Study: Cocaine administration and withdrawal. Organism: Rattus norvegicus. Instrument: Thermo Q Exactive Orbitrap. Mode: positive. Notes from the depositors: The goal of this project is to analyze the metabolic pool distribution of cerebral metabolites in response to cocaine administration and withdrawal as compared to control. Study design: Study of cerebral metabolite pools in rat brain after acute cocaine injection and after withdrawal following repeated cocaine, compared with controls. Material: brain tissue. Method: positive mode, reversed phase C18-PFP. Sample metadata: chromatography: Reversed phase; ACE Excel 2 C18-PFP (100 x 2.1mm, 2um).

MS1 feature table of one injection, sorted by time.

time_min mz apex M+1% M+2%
6.00 316.7 4.6e4 - -
6.00 302.8 4.4e4 - -
6.00 605.8 3.4e4 - -
6.00 595.3 3.3e4 - -
6.00 311.0 3.3e4 - -
6.01 302.3 4.0e4 - -
6.01 318.7 3.4e4 - -
6.01 320.7 3.4e4 - -
6.01 393.1 3.0e4 - -
6.01 281.9 8.8e4 - -
6.01 313.9 6.4e4 - -
6.01 271.0 5.8e4 - -
6.01 260.8 3.7e4 - -
6.01 299.0 3.2e4 - -
6.01 371.3 2.9e4 - -
6.01 757.1 2.9e4 - -
6.01 425.7 2.8e4 - -
6.01 391.0 2.8e4 - -
6.02 251.1 9.3e4 - -
6.02 242.9 8.6e4 - -
6.02 334.7 7.7e4 26 26
6.02 273.0 5.4e4 - -
6.02 202.0 5.4e4 - -
6.02 536.2 4.3e4 - -
6.02 423.9 4.2e4 - -
6.02 385.0 3.8e4 - -
6.02 356.7 3.8e4 - -
6.02 354.6 3.5e4 - -
6.02 426.7 3.3e4 - -
6.02 210.9 3.3e4 - -
6.02 129.2 3.3e4 - -
6.02 315.9 3.2e4 - -
6.02 280.8 3.2e4 - -
6.02 193.0 3.1e4 - -
6.02 277.0 3.0e4 - -
6.02 241.0 3.0e4 - -
6.02 401.9 2.8e4 - -
6.02 551.6 2.8e4 - -
6.03 254.8 7.8e4 - -
6.03 203.1 7.7e4 - -
